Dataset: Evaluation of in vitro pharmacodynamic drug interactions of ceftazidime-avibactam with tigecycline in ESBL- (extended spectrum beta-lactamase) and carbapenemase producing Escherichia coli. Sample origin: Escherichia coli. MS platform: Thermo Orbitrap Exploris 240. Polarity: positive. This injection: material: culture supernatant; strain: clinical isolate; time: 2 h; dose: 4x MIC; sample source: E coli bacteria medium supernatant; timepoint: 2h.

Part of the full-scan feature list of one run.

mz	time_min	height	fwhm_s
192.0864	7.39	1.1e6	8
404.1786	7.39	7.2e5	5
347.1708	7.39	5.6e5	6
499.2139	7.39	5.3e5	5
471.2553	7.40	3.1e6	7
197.1282	7.40	2.8e6	7
401.2866	7.40	2.5e6	7
493.2374	7.40	1.7e6	7
454.3018	7.40	1.1e6	15
242.1496	7.40	9.6e5	7
500.3547	7.40	9.5e5	7
506.3330	7.40	7.9e5	6
612.3339	7.40	7.6e5	23
416.1814	7.40	5.5e5	6
460.3124	7.42	5.1e6	5
371.2284	7.42	2.2e6	6
452.2130	7.42	5.5e5	7
312.1526	7.44	2.6e6	5
299.0999	7.44	2.2e6	5
502.2866	7.44	6.4e5	6
154.0860	7.44	5.9e5	17
440.2133	7.44	5.2e5	6
581.3283	7.45	3.8e6	4
509.2112	7.45	3.3e6	4
338.1706	7.45	3.1e6	6
254.1213	7.45	1.9e6	9
489.3024	7.45	1.8e6	4
143.0813	7.45	1.1e6	7
629.3279	7.45	9.4e5	4
438.1742	7.45	9.4e5	5
271.1528	7.45	8.8e5	4
425.1792	7.45	7.6e5	5
396.1639	7.45	7.5e5	4
367.2164	7.45	7.3e5	5
183.1126	7.47	6.8e6	4
201.1232	7.47	6.1e6	6
452.1900	7.47	4.4e6	6
376.1265	7.47	3.1e6	5
241.1156	7.47	9.8e5	6
291.0739	7.47	9.2e5	4
285.1012	7.47	9.1e5	6
373.2804	7.47	7.8e5	20
565.2371	7.47	7.1e5	5
650.2897	7.47	7.0e5	4
293.1624	7.47	6.4e5	5
275.1385	7.47	5.7e5	6
411.2364	7.47	5.3e5	4
513.1716	7.48	4.6e6	3
622.1642	7.48	3.3e6	3
366.0823	7.48	2.8e6	4
74.0599	7.48	1.8e6	4
483.1612	7.48	1.4e6	3
219.1407	7.48	8.0e5	6
219.1274	7.48	6.9e5	12
585.1114	7.48	6.4e5	3
521.1169	7.50	2.1e6	3
346.1969	7.50	1.9e6	6
323.0570	7.50	1.8e6	6
265.0348	7.50	1.4e6	4
490.1457	7.50	1.2e6	7
297.0433	7.50	1.1e6	4
384.1528	7.50	6.6e5	5
136.0755	7.51	6.5e6	9
345.1441	7.51	5.3e6	6
123.0438	7.51	1.6e6	12
147.0438	7.51	1.6e6	11
514.0747	7.51	9.7e5	5
714.1902	7.51	6.7e5	5
171.0745	7.51	5.8e5	11
257.1129	7.51	5.4e5	5
183.0843	7.53	5.6e6	11
188.1010	7.53	2.2e6	11
210.0637	7.53	7.6e5	4
420.1526	7.54	5.5e6	6
259.0921	7.54	2.4e6	5
555.1326	7.54	1.5e6	5
440.1658	7.54	1.5e6	5
333.0843	7.54	1.3e6	5
433.2188	7.54	1.2e6	6
517.1769	7.54	1.1e6	4
119.0489	7.54	8.9e5	13
297.0479	7.54	8.9e5	5
593.0881	7.54	8.8e5	5
335.0038	7.56	4.8e6	6
382.1370	7.56	3.8e6	4
372.9596	7.56	1.7e6	6
458.1084	7.56	1.3e6	6
420.0928	7.56	7.2e5	5
62.0599	7.56	6.8e5	8
477.0221	7.56	5.5e5	6
87.0438	7.57	1.2e6	4
329.0296	7.57	6.8e5	6
104.0704	7.59	4.1e6	7
570.3235	7.59	1.8e6	5
86.0599	7.59	1.1e6	6
407.2648	7.61	4.9e6	9
281.1006	7.61	4.0e6	5
239.1539	7.61	1.5e6	4
400.2008	7.61	1.4e6	4
445.2206	7.61	1.1e6	6
